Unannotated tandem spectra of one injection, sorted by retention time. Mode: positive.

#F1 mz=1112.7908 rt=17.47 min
661.4182	100;
643.4755	27;
1094.7996	20;
647.4752	11;
629.5272	7;
947.7999	4

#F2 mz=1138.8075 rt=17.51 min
661.4070	100;
1120.9119	26;
643.4276	20;
625.4573	7;
675.5216	5

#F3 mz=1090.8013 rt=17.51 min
627.4494	100;
1072.9310	72;
609.3999	36;
1054.9443	25;
959.8986	5;
591.4046	5

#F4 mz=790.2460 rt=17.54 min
184.0729	100;
132.1010	22;
380.8875	8;
547.4326	8;
312.2837	8;
499.4802	8;
487.8580	7;
105.9401	7;
177.1276	7;
268.7809	7;
624.4959	7;
95.0856	7;
537.4271	7;
172.0831	7;
95.1033	7;
503.8698	7;
404.9493	7;
420.2065	6

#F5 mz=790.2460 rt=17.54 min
772.6409	100;
503.0766	50;
771.7554	43;
754.9570	40;
741.2042	36;
429.0908	31;
445.0983	15;
280.9522	14;
371.1595	12;
740.4728	12;
355.0050	11;
519.1020	7;
773.6168	7;
755.8511	7;
758.6582	5;
184.0535	5;
746.4305	4

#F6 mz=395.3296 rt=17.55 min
377.3454	100;
269.1609	66;
311.2107	29;
241.1388	19;
173.0550	17;
255.1537	16;
297.2050	16;
325.2332	15;
227.1116	14;
359.3926	14;
337.3637	13;
271.2734	13;
283.1745	12;
159.1497	11;
145.1115	10;
229.1444	9;
215.1043	8;
147.0423	8

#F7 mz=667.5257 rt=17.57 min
649.6268	100;
513.5039	71;
269.2919	53;
593.5089	52;
495.5411	33;
379.3548	31;
648.6824	22;
285.2478	20;
303.2565	19;
410.4203	15;
211.1258	13;
397.3635	13;
457.3336	12;
439.3170	10;
543.2528	8;
322.1757	8;
411.4065	8;
267.2274	7

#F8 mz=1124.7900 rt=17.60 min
1124.8042	100;
643.3812	24;
618.5216	18;
533.4337	14;
625.3574	14;
436.4085	11;
296.1963	10;
512.8848	9;
671.1855	8;
314.2052	8;
464.4032	8;
282.7185	7;
1024.8895	7;
677.5829	7;
1082.6713	7;
147.1609	7;
348.1338	7;
719.4115	7

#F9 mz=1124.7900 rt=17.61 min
661.4062	100;
643.4517	44;
1106.8551	23;
625.4034	6;
592.3847	5

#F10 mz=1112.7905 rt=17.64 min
661.4011	100;
643.4292	46;
1094.8428	25;
675.4592	19;
657.4429	7;
625.4328	6;
592.3695	4

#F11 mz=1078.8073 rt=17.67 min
627.4346	100;
1060.8242	35;
609.4406	19;
1061.7965	8;
641.5869	5

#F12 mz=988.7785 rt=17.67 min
988.7762	100;
143.0699	2;
111.0436	1

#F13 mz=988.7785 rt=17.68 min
970.8925	100

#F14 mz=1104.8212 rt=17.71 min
627.4462	100;
1086.8304	49;
1046.8368	32;
609.3716	17;
1068.8997	7;
973.7749	6

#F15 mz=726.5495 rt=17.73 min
708.6675	100;
585.6078	36;
707.6606	16;
546.5557	12;
690.7183	9;
709.6565	7

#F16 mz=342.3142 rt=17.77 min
324.1967	100;
325.2716	47;
314.2259	29;
221.0435	14;
306.1715	14;
286.2021	13;
187.0833	9;
330.0187	9;
188.0535	8;
333.1255	8;
327.0724	8;
285.1362	8;
246.0968	7;
287.1368	7;
132.0230	7;
298.2574	6;
337.9291	6;
335.9322	6

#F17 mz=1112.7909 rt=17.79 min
661.3994	100;
643.4219	40;
1094.8352	25;
647.4878	15;
675.4144	14;
592.3896	7;
629.4076	7;
657.5536	6

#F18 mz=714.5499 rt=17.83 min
184.0729	100;
573.5048	73;
555.4952	42;
104.1065	37;
537.4849	18;
696.6150	17;
678.6018	14;
168.0779	9;
303.2886	8;
452.3105	8;
349.2917	7;
348.2879	6;
302.2839	6;
660.5916	5;
572.5054	5;
282.2778	5;
166.0625	4;
696.3863	4

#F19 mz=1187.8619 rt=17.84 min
1187.8496	100;
1169.9696	56;
1171.0494	8;
1151.8431	8;
1156.0687	6;
409.3413	5;
1134.8121	5;
1116.1895	5;
747.7569	4;
559.3735	4;
606.6353	4;
1159.7057	3;
1117.4056	3;
407.3298	3;
1051.4387	3;
1133.9835	3;
1143.9742	3;
1129.9258	3

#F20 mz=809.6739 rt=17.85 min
184.0729	100;
185.0770	30;
186.0773	21;
525.3218	5

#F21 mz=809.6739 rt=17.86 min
791.6463	100;
696.5617	92;
728.6982	23;
773.6073	13;
792.5919	12;
707.4811	9;
184.0444	5;
471.4869	5;
346.3489	4;
751.3826	4;
774.5884	4

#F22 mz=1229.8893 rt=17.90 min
1212.0050	100;
1084.9204	21;
729.7126	20;
1193.9857	19;
1198.1125	14;
1117.7668	11;
954.0877	11;
846.9585	9;
583.4457	9;
1045.9569	8;
981.8934	8;
1213.1770	8;
1013.8002	8;
1094.2574	8;
728.9234	8;
951.9055	7;
737.5881	7;
665.4205	7

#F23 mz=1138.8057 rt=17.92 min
1138.8104	100;
632.5347	22;
547.4478	15;
643.3830	9;
631.1082	8;
187.1432	7;
566.2020	7;
658.1011	6;
126.0442	6;
475.3204	6;
1126.6140	6;
1081.0356	6;
614.6212	6;
202.2048	5;
356.2173	5;
331.3150	5;
777.8292	5;
217.0811	5

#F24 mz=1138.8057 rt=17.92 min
661.3925	100;
643.4251	47;
1120.8861	27;
1138.7894	20;
625.4257	6;
1080.8149	6;
675.4431	4;
592.3671	4;
973.6818	4

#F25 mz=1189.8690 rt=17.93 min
1171.8320	100;
1153.8190	27;
1157.9471	16;
1145.7959	13;
911.5557	10;
1172.9283	8;
821.5925	8;
771.6592	8;
767.3333	7;
1154.8447	6;
1121.1681	6;
691.5648	6;
642.3577	6;
908.6800	6;
971.9152	6;
1127.9630	5;
1132.2252	5;
834.7537	5

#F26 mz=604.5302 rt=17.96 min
265.1687	100;
586.5889	95;
376.2469	47;
375.2730	45;
587.4550	45;
321.2437	42;
266.2166	31;
569.5435	30;
247.2922	19;
585.7016	17;
322.2331	16;
529.5165	16;
545.1161	13;
551.4643	12;
568.5512	11;
530.5165	10;
135.0742	8;
394.2988	7

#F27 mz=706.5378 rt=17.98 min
183.9562	100;
689.5450	30;
688.8032	14

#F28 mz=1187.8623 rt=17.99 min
1169.8710	100;
1130.0200	43;
663.4711	31;
662.4468	30;
664.3843	16;
1144.0303	12;
1128.1499	12;
1128.9974	11;
1087.9832	11;
807.1994	11;
1170.8990	8;
1124.9807	8;
773.4760	7;
661.5543	7;
1070.8472	6;
1153.7710	6;
909.6325	6;
693.7181	6

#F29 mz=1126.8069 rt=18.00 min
661.3941	100;
643.3860	25;
1108.8951	15

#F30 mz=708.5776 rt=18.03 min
472.3637	100;
454.3596	35;
184.0067	21;
690.6345	16;
473.3540	7;
689.7068	6;
185.0789	5;
567.5172	5

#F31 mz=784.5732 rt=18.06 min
184.0149	100;
185.0088	28;
186.0217	10;
766.7219	8

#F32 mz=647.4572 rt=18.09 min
591.4135	100;
619.4838	17;
339.2586	16;
535.3752	14;
629.5839	8;
395.3506	8;
563.4489	5

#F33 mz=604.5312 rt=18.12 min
604.5393	100;
376.2244	18;
587.4254	17;
375.2505	15;
586.4250	14;
255.2275	9;
569.4507	9;
265.1620	8;
227.1454	6;
266.1595	5;
568.6555	2;
321.2811	2;
247.2358	2;
549.4213	2;
551.4951	2;
399.3751	2;
530.6255	1;
322.3150	1

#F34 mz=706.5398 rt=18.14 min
689.5588	100;
184.0116	78;
688.8373	29;
429.3793	6;
687.7673	6

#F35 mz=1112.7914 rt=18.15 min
1112.7854	100;
606.5189	33;
521.4291	29;
722.6382	24;
690.6168	16;
643.3782	14;
588.5062	13;
625.3688	13;
452.4112	12;
201.1216	11;
314.2076	11;
461.2754	11;
424.4079	11;
268.2032	10;
503.4201	9;
661.3936	9;
478.3002	7;
412.7206	7

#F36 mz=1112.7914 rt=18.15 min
661.4137	100;
643.4653	45;
1094.8153	21;
625.3657	6;
662.0724	4;
592.3651	4

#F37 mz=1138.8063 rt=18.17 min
661.4271	100;
643.3854	52;
1120.8110	21;
675.4376	7;
625.3887	6;
657.3900	4

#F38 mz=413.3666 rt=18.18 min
395.3031	100;
120.9715	55;
121.9942	41;
315.2191	17;
329.2951	16;
357.1541	15;
301.2552	15;
291.2227	14;
123.0753	13;
413.3664	13;
290.2114	12;
258.1651	11;
314.2577	10;
259.2026	10;
273.1440	9;
166.1758	9;
219.1419	9;
135.0492	9

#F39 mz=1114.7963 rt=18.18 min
662.4499	100;
663.4578	69;
1096.8217	49;
644.5040	44;
661.4706	43;
645.5082	34;
643.5013	17;
593.4017	5;
949.9339	5;
1046.8474	4;
627.5727	4;
1001.8623	4

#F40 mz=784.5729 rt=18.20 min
183.9797	100;
184.9497	27;
185.9635	10;
766.6498	8

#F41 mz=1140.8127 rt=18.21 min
662.5037	100;
663.4723	75;
644.4862	48;
661.4840	47;
1122.9189	45;
645.4406	29;
643.4339	28;
626.4473	7;
975.9921	5;
593.4152	5;
676.4958	4

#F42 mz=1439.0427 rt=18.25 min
1263.1155	100;
1264.0903	89

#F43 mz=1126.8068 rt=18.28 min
661.3978	100;
643.3821	49;
1108.8696	29;
675.3940	24;
657.4154	10;
625.4030	6;
592.4301	5;
961.8014	5

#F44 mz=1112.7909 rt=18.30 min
661.4440	100;
643.4311	46;
1094.8367	20;
625.4581	6;
947.8490	5;
592.4053	4

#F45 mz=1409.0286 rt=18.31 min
1233.0956	100;
1234.0959	79

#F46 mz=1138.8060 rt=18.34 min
661.3887	100;
643.4161	39;
1120.8472	21;
625.4490	6;
675.4311	5;
647.4407	4

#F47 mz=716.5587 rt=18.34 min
561.5721	100;
184.0534	58;
698.6897	34;
554.6115	13;
697.6817	8;
575.6011	4

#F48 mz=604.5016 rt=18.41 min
586.5493	100;
544.5024	22;
339.2847	18;
587.4911	18;
585.6168	17;
265.2010	10;
545.5124	7;
568.5630	7;
340.3494	5;
321.2287	5

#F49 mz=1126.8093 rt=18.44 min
661.4365	100;
643.4220	49;
1108.8219	28;
675.3773	13;
657.3658	7;
625.4782	5;
592.3967	4

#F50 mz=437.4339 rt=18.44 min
419.3777	100;
401.4153	46;
109.0940	7;
95.1049	5;
123.0615	5;
97.1212	5;
111.1012	4

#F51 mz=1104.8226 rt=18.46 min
627.4634	100;
609.4370	42;
1086.8837	21;
558.3854	6;
973.9438	5;
591.4673	5

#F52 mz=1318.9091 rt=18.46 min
1301.0731	100;
1143.8995	18;
706.4769	18;
1117.9071	17;
667.6337	16;
881.0548	15;
467.5121	15;
823.9504	14;
1197.5809	13;
740.5665	12;
991.8694	12;
1034.0570	12;
589.5030	11;
1286.9528	11;
887.9657	11;
825.5734	10;
769.9548	10;
1049.8329	10

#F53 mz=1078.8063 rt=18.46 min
609.3944	100;
521.4297	94;
606.5184	64;
591.3851	53;
397.2421	36;
634.5093	34;
296.1956	34;
201.1224	33;
627.4021	31;
314.2065	31;
496.3111	29;
478.3035	26;
452.4077	24;
424.4121	23;
427.2934	21;
581.4035	20;
539.4388	20;
173.1279	19

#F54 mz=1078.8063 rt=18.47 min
627.4272	100;
609.4326	39;
1060.8738	23;
947.7859	7;
558.3705	5;
591.4153	5

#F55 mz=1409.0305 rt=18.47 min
1233.1056	100;
1234.1166	83

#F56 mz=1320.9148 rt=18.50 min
1302.9772	100;
1284.8931	36;
1304.9023	33;
1252.7985	20;
943.7542	18;
886.5899	18;
1053.7014	18;
703.4203	17;
1199.7947	17;
876.6695	17;
1252.0319	16;
1260.8215	15;
851.7132	15;
889.5629	14;
1194.9830	13;
1128.0454	13;
985.9214	13;
937.8733	12

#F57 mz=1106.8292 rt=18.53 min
628.4434	100;
629.4755	62;
1088.8809	57;
627.4512	53;
610.4957	48;
611.4117	25;
609.4229	22;
975.6754	10;
957.9190	5;
646.5758	4;
592.5027	4;
957.1494	4;
593.5613	4

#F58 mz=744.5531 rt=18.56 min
184.0174	100;
565.4091	18;
311.2234	14;
726.6696	14;
725.7099	10;
547.5140	7

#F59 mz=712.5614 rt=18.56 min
531.5370	100;
532.5056	92;
549.5596	34;
530.5471	30;
550.5052	26;
694.6307	17;
533.5085	16;
534.5331	14;
277.2291	12;
276.2201	11;
548.5349	11;
259.2002	9;
260.1878	8;
369.3347	6;
693.5761	6;
368.3130	4

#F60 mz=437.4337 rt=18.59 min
419.4124	100;
401.4226	38;
109.0849	7;
123.1426	4

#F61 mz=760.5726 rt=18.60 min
183.9779	100;
184.9944	26;
742.6751	21;
185.9989	11;
741.8231	5;
724.7515	4;
702.4373	4

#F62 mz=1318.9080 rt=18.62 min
1275.1354	100;
887.8811	85;
813.7672	57;
1015.7836	50;
1046.0608	50;
941.8522	48;
775.6240	43;
667.6981	43;
611.4274	41;
731.8882	41;
477.6912	40;
987.7750	40;
1283.8075	39;
683.5933	38;
1066.1401	37;
846.7465	37;
749.9323	35;
515.3644	34

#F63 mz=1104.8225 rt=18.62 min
627.4316	100;
609.4267	45;
1086.9496	27;
973.8203	8;
591.5539	6;
558.4393	6;
645.5040	4

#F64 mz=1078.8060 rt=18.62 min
627.4428	100;
609.4461	44;
1060.8469	34;
558.4315	6;
947.8277	5

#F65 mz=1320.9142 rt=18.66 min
1303.1279	100;
1251.1873	56;
883.7227	38;
1293.2041	37;
1092.8677	34;
1289.0691	28;
1302.0553	23;
1096.3737	22;
1010.7129	19;
1304.1174	18;
1218.9844	18;
765.7206	17;
1012.7756	17;
552.4056	17;
595.2756	15;
856.9616	14;
1190.0964	14;
909.7578	14

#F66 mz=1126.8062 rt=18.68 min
661.4294	100;
643.4333	50;
1108.8820	19;
625.5012	7;
592.3578	5

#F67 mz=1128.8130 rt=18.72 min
662.4949	100;
663.4682	69;
1110.9662	50;
644.4639	50;
661.4816	45;
645.4609	33;
643.4424	27;
676.5474	9;
677.4996	7;
963.8152	7;
658.5504	7;
626.5243	7;
675.6490	5

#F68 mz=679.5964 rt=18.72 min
679.6005	100;
338.2734	26;
661.6600	9;
397.3243	6;
366.3127	3;
660.6816	3;
339.2623	2;
620.6020	1;
356.2615	1;
524.5195	1;
184.0061	1

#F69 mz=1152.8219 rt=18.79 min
675.4592	100;
657.4204	48;
661.4356	29;
1134.8811	29;
643.4163	19;
639.4739	6;
606.4947	5

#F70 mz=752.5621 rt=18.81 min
752.5652	100;
184.0729	83;
104.1065	32;
466.3281	5;
166.0625	5

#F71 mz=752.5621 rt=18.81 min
734.6639	100;
183.9884	81;
611.5208	71;
466.3477	27;
733.6846	22;
735.6890	20;
716.6113	15;
694.6658	14;
526.3291	14;
514.3660	13;
572.5981	13;
448.3906	12;
639.6119	12;
720.7555	11;
717.6315	8;
496.0453	6;
638.5839	6;
698.4979	5

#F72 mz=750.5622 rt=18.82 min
637.5789	100;
636.5630	34;
732.6826	33;
733.7216	23;
619.5864	15;
715.6923	10;
618.5558	9;
245.1514	9;
506.5327	8;
731.6456	7;
505.4479	5;
722.6842	4

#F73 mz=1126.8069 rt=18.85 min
661.3843	100;
643.3832	50;
675.4200	34;
1108.8317	28;
657.3959	20;
625.3978	7;
961.7968	4

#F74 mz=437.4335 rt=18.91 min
437.4390	100;
419.3850	36;
401.3976	18;
109.0906	4;
123.0324	3;
111.1294	2;
137.0858	2;
149.0484	2;
305.3578	2;
179.0675	1;
323.3861	1

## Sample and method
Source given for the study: soil microbial community
Instrument: LTQ Orbitrap Velos Pro
Preparation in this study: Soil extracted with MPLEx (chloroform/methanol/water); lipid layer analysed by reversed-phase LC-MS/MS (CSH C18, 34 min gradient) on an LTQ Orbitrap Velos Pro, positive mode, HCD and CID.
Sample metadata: method: LC-MS/MS positive mode, reversed-phase lipidomics; time: 0 min after wet-up; treatment: dry soil, no rewetting; material: arid grassland soil
Data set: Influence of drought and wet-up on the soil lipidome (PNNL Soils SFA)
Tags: soil lipidomics, drought, wet-up
Repository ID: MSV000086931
